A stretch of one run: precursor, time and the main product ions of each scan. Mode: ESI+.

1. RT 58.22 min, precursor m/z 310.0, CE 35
mz,intensity
168.0,150
204.0,330
268.8,999

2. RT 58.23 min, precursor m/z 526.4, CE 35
mz,intensity
326.9,282
327.8,76
508.7,999
509.8,211

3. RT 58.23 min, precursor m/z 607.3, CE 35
mz,intensity
606.9,999

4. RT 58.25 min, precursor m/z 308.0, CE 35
mz,intensity
270.8,999

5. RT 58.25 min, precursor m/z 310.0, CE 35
mz,intensity
251.8,999
267.1,212
282.7,99
293.0,255

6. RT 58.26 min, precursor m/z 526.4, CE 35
mz,intensity
326.8,263
327.8,69
508.7,999
509.8,208

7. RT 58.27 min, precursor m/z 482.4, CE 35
mz,intensity
282.9,111
464.7,999
465.7,70
482.7,258

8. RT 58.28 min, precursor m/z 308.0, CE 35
mz,intensity
264.7,62
272.0,162
272.8,169
279.7,407
289.9,999
290.7,214

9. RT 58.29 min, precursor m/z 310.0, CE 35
mz,intensity
292.2,999
292.9,673

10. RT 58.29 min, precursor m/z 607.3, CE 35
mz,intensity
606.9,999

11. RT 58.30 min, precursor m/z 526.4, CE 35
mz,intensity
326.7,370
327.8,81
508.2,145
508.8,999
509.8,245

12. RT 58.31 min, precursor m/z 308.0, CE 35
mz,intensity
261.9,281
287.2,999

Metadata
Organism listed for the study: Solanum lycopersicum
Mass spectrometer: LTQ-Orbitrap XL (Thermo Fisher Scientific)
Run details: tissue: fruit; organism: Solanum lycopersicum; ecotype: Micro-Tom
Title: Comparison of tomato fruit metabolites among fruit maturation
